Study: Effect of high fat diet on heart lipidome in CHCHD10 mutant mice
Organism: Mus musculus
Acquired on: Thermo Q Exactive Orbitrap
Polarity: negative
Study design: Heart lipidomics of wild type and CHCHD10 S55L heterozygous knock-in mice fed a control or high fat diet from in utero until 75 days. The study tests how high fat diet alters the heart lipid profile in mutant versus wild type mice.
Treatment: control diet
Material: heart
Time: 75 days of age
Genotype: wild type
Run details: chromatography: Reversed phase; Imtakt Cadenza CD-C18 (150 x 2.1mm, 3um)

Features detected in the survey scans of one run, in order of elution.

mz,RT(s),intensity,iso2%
728.5242,1105,4.9e5,-
591.5225,1105,2.3e5,-
870.5804,1105,2.3e5,-
205.4102,1105,1.9e5,-
892.6085,1107,5.1e5,-
1521.1384,1108,5.5e5,-
890.4675,1108,3.6e5,-
977.6238,1108,3.5e5,-
790.3992,1109,4.5e5,-
1525.1044,1109,3.3e5,-
827.6297,1109,2.3e5,-
1547.1523,1110,6.6e5,55
874.5023,1111,5.6e5,-
814.5593,1111,5.2e5,-
888.5148,1111,4.4e5,-
752.5494,1111,3.3e5,-
1558.0893,1111,3.1e5,-
792.4472,1111,2.8e5,-
327.2326,1111,1.6e5,-
920.4964,1112,6.4e5,-
1542.0848,1112,4.6e5,-
231.9312,1112,2.9e5,-
1524.0970,1113,2.5e5,-
977.4713,1113,2.4e5,-
848.4979,1113,2.4e5,-
1480.8897,1113,1.8e5,-
1516.0733,1115,5.0e5,-
889.5178,1115,2.2e5,-
1567.0970,1116,2.5e5,98
812.5448,1116,2.1e5,-
283.2638,1116,9.8e4,-
710.5543,1117,1.7e5,-
850.5609,1117,1.4e5,-
221.1542,1117,1.0e5,-
202.5513,1118,1.5e5,-
233.1542,1118,1.4e5,-
831.6780,1119,4.5e5,-
207.6506,1119,3.4e5,-
815.5657,1119,2.5e5,-
1561.1407,1119,2.5e5,-
852.5723,1119,2.3e5,-
207.9013,1119,1.9e5,-
914.5561,1120,2.4e5,-
1574.1361,1120,2.3e5,-
961.5517,1120,1.5e5,-
1510.1215,1120,1.4e5,-
906.5872,1122,4.8e5,-
1590.1666,1122,2.7e5,68
812.5804,1122,1.6e5,-
1564.1457,1122,1.5e5,-
837.5841,1122,9.6e4,-
687.5432,1123,1.6e5,-
643.5264,1123,1.5e5,-
1035.5731,1123,1.2e5,-
1266.9833,1123,1.0e5,-
886.5534,1123,9.2e4,-
1540.0722,1124,5.7e5,-
920.6012,1124,4.2e5,-
700.5283,1124,3.7e5,-
1277.8108,1124,3.3e5,-
966.5679,1124,1.7e5,-
946.5783,1124,1.4e5,-
841.5772,1124,1.4e5,-
795.5762,1124,1.3e5,-
842.5911,1124,1.3e5,-
650.9491,1124,8.0e4,-
829.5758,1124,7.0e4,-
868.5621,1124,6.6e4,-
762.5454,1125,5.2e5,-
800.5593,1125,3.9e5,-
1498.0643,1125,1.5e5,-
843.5939,1125,1.3e5,-
727.5505,1126,1.7e5,-
294.1789,1126,9.5e4,-
1525.0912,1126,9.1e4,-
888.5626,1126,8.8e4,-
971.6693,1126,6.5e4,-
868.6065,1127,6.6e5,13
784.5125,1127,4.1e5,-
840.5733,1127,2.9e5,-
842.5306,1127,2.8e5,-
1502.1184,1127,2.4e5,43
811.5273,1127,2.1e5,-
789.6118,1127,1.8e5,-
872.5631,1127,1.8e5,-
1566.9660,1127,1.2e5,-
1466.0581,1127,1.1e5,-
1258.7377,1127,1.1e5,-
762.5092,1127,9.7e4,-
921.5013,1127,9.6e4,-
411.3845,1127,8.5e4,-
845.5685,1127,8.5e4,-
632.8856,1127,8.0e4,-
1539.0655,1127,7.0e4,-
265.1475,1127,6.6e4,-
242.1760,1127,5.8e4,-
786.5449,1128,4.8e5,-
954.6097,1128,1.3e5,-
810.5655,1128,1.1e5,-
896.5946,1128,9.3e4,-
602.8914,1128,6.9e4,-
1207.7193,1130,5.5e5,34
1542.0831,1130,4.6e5,54
846.5670,1130,3.0e5,-
1492.0745,1130,1.5e5,-
1526.1145,1131,3.7e5,57
953.6221,1131,3.2e5,-
780.5560,1131,2.7e5,-
473.2819,1131,1.4e5,-
902.5132,1132,2.7e5,-
1512.0890,1132,2.2e5,-
1539.0987,1132,1.6e5,-
1586.1451,1132,1.5e5,-
1556.0660,1133,5.4e5,-
867.4652,1133,8.4e4,-
765.9784,1134,4.5e5,-
216.2166,1134,1.7e5,-
216.2113,1134,1.2e5,-
215.4678,1134,6.5e4,-
1511.0887,1135,5.0e5,-
896.4978,1135,4.6e5,-
953.4737,1135,2.0e5,-
303.2327,1135,2.0e5,-
1587.1514,1135,1.6e5,-
1529.1274,1135,1.5e5,-
821.5905,1136,4.4e5,-
850.5009,1136,4.2e5,-
915.5973,1136,3.9e5,-
864.5162,1136,2.7e5,-
1165.9897,1136,2.6e5,-
768.0888,1136,2.2e5,-
220.1547,1136,1.3e5,-
885.5501,1138,2.1e5,-
771.5536,1138,1.9e5,-
914.4737,1138,1.6e5,-
897.5962,1139,5.8e5,-
796.5836,1139,2.3e5,-
867.6306,1139,1.9e5,-
916.6023,1140,1.5e5,-
903.5167,1140,1.1e5,-
1510.1080,1141,3.3e5,-
860.5418,1141,2.9e5,-
1540.1318,1141,2.5e5,-
772.5934,1141,2.0e5,-
1262.8187,1141,1.7e5,-
847.5812,1142,2.7e5,-
761.5323,1142,1.1e5,-
593.5330,1142,1.1e5,-
242.1760,1142,8.1e4,-
632.8854,1142,7.4e4,-
873.6009,1143,3.3e5,-
1584.9355,1143,1.8e5,43
729.5888,1143,1.7e5,-
695.9955,1143,1.3e5,-
824.4977,1143,1.0e5,-
1590.1513,1143,9.4e4,-
906.5844,1143,8.6e4,-
965.5783,1143,8.5e4,-
853.5319,1143,8.4e4,-
821.6384,1143,8.1e4,-
858.5278,1145,5.5e5,-
1255.7161,1145,4.3e5,35
249.9779,1145,1.3e5,-
728.5594,1145,9.8e4,-
826.5618,1145,8.6e4,-
824.5815,1145,6.8e4,-
1510.0849,1146,5.9e5,51
894.6222,1146,2.5e5,-
815.5983,1146,2.1e5,-
1555.1507,1146,1.6e5,-
850.5601,1146,1.2e5,-
1284.7546,1147,2.0e5,-
1588.1561,1147,1.3e5,-
828.5743,1147,1.3e5,-
326.1873,1147,1.1e5,-
633.8843,1147,7.5e4,-
689.0070,1147,6.9e4,-
1486.0836,1148,5.2e5,46
1280.0516,1148,2.3e5,-
1586.1514,1149,3.1e5,-
567.5118,1150,3.0e5,-
1560.1337,1150,2.0e5,-
1584.1328,1150,1.7e5,-
696.4885,1150,1.3e5,-
922.4750,1151,1.3e5,-
650.9523,1151,1.3e5,-
818.5319,1153,4.6e5,-
775.1119,1153,4.3e5,-
1576.1092,1153,4.0e5,-
1580.1058,1153,3.8e5,57
1494.1028,1153,3.0e5,-
1540.0738,1153,2.4e5,-
1545.1824,1153,1.6e5,-
1503.1046,1153,1.4e5,-
210.3880,1153,1.1e5,-
210.3830,1153,9.3e4,-
209.6802,1153,7.1e4,-
1572.0751,1154,6.4e5,70
904.5051,1154,4.9e5,-
840.5754,1154,4.4e5,-
712.5273,1154,4.4e5,-
858.5048,1154,4.2e5,-
1495.1337,1154,3.3e5,-
803.5684,1154,3.3e5,-
961.6256,1154,3.2e5,-
1283.7513,1154,3.2e5,-
961.4792,1154,2.9e5,-
1546.1824,1154,2.6e5,-
1587.1555,1154,2.5e5,-
1561.1395,1154,2.2e5,-
776.1218,1154,2.2e5,-
872.5194,1154,2.0e5,-
1522.1487,1154,1.9e5,-
1535.1164,1154,1.8e5,-
911.5215,1154,1.7e5,-
874.4719,1154,1.7e5,-
773.9794,1155,3.4e5,-
775.1274,1155,2.1e5,-
832.5019,1155,1.6e5,-
236.1050,1155,1.3e5,-
602.8912,1155,1.3e5,-
1548.0867,1155,1.2e5,-
859.5192,1156,5.1e5,-
481.3326,1156,9.9e4,-
814.5948,1157,5.5e5,28
1133.7063,1157,5.4e5,33
910.5223,1157,4.4e5,-
866.5888,1157,3.5e5,-
866.6305,1157,3.0e5,-
1338.0715,1157,2.5e5,-
473.2828,1157,1.8e5,-
817.6149,1157,1.8e5,-
839.5561,1157,1.5e5,-
887.5667,1157,1.4e5,-
593.5326,1157,1.3e5,-
1184.7208,1157,8.5e4,-
698.5168,1157,7.6e4,-
297.1527,1158,1.4e5,-
1536.1188,1158,1.2e5,-
773.5299,1158,9.6e4,-
647.5038,1158,6.2e4,-
950.6086,1159,5.3e5,21
872.5946,1159,3.0e5,53
899.6129,1159,2.7e5,-
676.5130,1159,1.6e5,-
695.9931,1159,9.6e4,-
299.2588,1159,6.8e4,-
562.5203,1161,2.4e5,-
1591.0941,1161,1.5e5,-
630.5143,1161,9.1e4,-
1536.1016,1162,1.8e5,-
822.6042,1162,1.5e5,-
976.6427,1162,1.3e5,-
1356.0834,1162,1.3e5,-
570.5113,1162,1.3e5,-
886.5569,1162,1.1e5,-
1181.7037,1162,9.9e4,-
221.1542,1162,9.1e4,-
885.5476,1162,9.0e4,-
847.5801,1162,8.0e4,-
459.3265,1162,7.2e4,-
242.1758,1162,6.7e4,-
1265.8102,1163,4.3e5,35
924.5971,1163,1.7e5,-
940.4856,1163,1.2e5,-
791.9843,1164,2.0e5,-
979.6365,1164,1.8e5,-
340.2028,1164,8.1e4,-
1537.1054,1165,1.4e5,-
937.4818,1165,1.1e5,-
907.5396,1165,1.1e5,-
762.5433,1166,6.1e5,-
890.5334,1166,2.1e5,-
979.4861,1166,1.8e5,-
865.5789,1166,1.1e5,-
633.8858,1166,1.1e5,-
922.5125,1168,4.5e5,-
876.5170,1168,4.1e5,-
1560.1005,1168,3.2e5,-
1584.0987,1168,3.0e5,-
928.5324,1168,3.0e5,-
1547.1211,1168,2.3e5,-
789.5493,1168,2.1e5,-
838.5603,1168,1.5e5,-
892.4813,1168,1.2e5,-
925.5961,1168,1.1e5,-
794.1478,1168,1.1e5,-
877.5298,1169,4.7e5,-
836.5442,1169,4.0e5,-
891.5976,1169,3.5e5,25
850.5118,1169,1.8e5,65
1281.8443,1169,1.6e5,45
664.3092,1169,1.6e5,-
938.4860,1169,1.3e5,-
600.5026,1169,1.2e5,-
910.6435,1169,8.3e4,-
850.5576,1169,8.2e4,-
283.2639,1169,7.1e4,-
997.5290,1169,6.6e4,-
831.5556,1169,6.2e4,-
730.5396,1170,5.7e5,-
756.5539,1170,3.2e5,-
1566.0843,1170,1.0e5,-
632.8854,1170,9.6e4,-
853.5297,1170,9.3e4,-
453.2874,1170,6.7e4,-
864.6113,1171,4.5e5,-
1494.0922,1171,1.3e5,-
1574.1210,1171,1.1e5,-
738.5443,1171,7.2e4,-
852.5777,1171,5.6e4,-
1544.1042,1172,6.2e5,59
736.5706,1172,2.8e5,-
890.5915,1172,1.7e5,-
1223.6882,1172,1.5e5,-
1520.1021,1172,1.1e5,-
1269.6874,1172,1.0e5,-
667.5166,1172,7.5e4,-
816.6114,1173,5.8e5,-
894.6237,1173,5.5e5,16
1580.1618,1173,4.4e5,-
768.5169,1173,1.8e5,-
296.4369,1173,1.8e5,-
814.5448,1173,1.6e5,-
296.6878,1173,1.4e5,-
1526.0959,1173,1.4e5,-
1186.9179,1173,1.3e5,-
764.5242,1173,1.1e5,-
1543.0938,1173,9.3e4,-
976.6433,1173,8.7e4,-
746.5493,1174,1.8e5,-
1266.9839,1174,1.6e5,-
1452.0807,1174,1.2e5,71
987.6744,1174,9.2e4,-
874.5782,1176,6.0e5,-
1502.0938,1176,5.9e5,52
1512.1364,1176,5.1e5,52
764.5585,1176,2.8e5,-
798.5591,1176,1.4e5,-
592.3646,1176,1.1e5,-
1519.0944,1176,9.0e4,-
1564.1679,1177,5.5e5,54
1381.8570,1177,3.5e5,55
813.5401,1177,3.4e5,-
986.1705,1177,3.1e5,-
1366.9782,1177,3.1e5,-
1528.1111,1177,2.9e5,67
1488.1382,1177,2.7e5,-
1554.1429,1177,2.4e5,96
845.5505,1177,2.1e5,-
1568.1774,1177,2.0e5,-
870.6201,1177,1.8e5,-
773.5341,1177,1.2e5,-
1462.1221,1177,8.0e4,-
775.5901,1177,7.3e4,-
1594.1958,1178,6.4e5,58
746.5731,1178,2.2e5,-
1367.4707,1178,1.3e5,-
963.5698,1179,1.6e5,-
1379.9732,1179,1.5e5,-
833.2232,1179,1.0e5,-
1365.9759,1180,5.9e5,-
208.1544,1180,4.2e5,-
916.5713,1180,3.2e5,-
840.6134,1180,2.9e5,-
1562.1509,1180,2.1e5,-
833.2444,1180,1.9e5,-
208.4052,1180,1.8e5,-
884.5758,1180,1.7e5,-
946.5838,1180,1.5e5,-
973.6881,1180,1.5e5,-
1490.1449,1180,1.4e5,-
729.5451,1180,1.2e5,-
1393.4813,1180,1.0e5,-
1174.7379,1180,9.3e4,-
1509.1723,1181,2.1e5,-
968.5833,1181,1.8e5,-
831.9742,1181,1.8e5,-
988.6975,1181,1.5e5,-
747.5165,1181,1.3e5,-
1365.4850,1181,1.3e5,-
1578.1486,1181,9.7e4,-
1037.5877,1181,8.9e4,-
584.5262,1182,5.8e5,8
1562.2572,1182,3.3e5,62
962.5668,1182,2.2e5,-
971.6797,1182,1.3e5,-
887.5951,1182,9.5e4,-
1019.5399,1182,8.2e4,-
1355.8422,1184,2.5e5,37
1535.1871,1184,1.5e5,-
918.5794,1184,1.1e5,-
793.5997,1185,6.1e5,-
676.5286,1185,1.4e5,-
845.6317,1185,1.4e5,-
939.6038,1185,1.3e5,-
890.5608,1185,1.1e5,-
933.5884,1185,8.7e4,-
1533.1750,1185,8.5e4,-
200.9098,1185,8.3e4,-
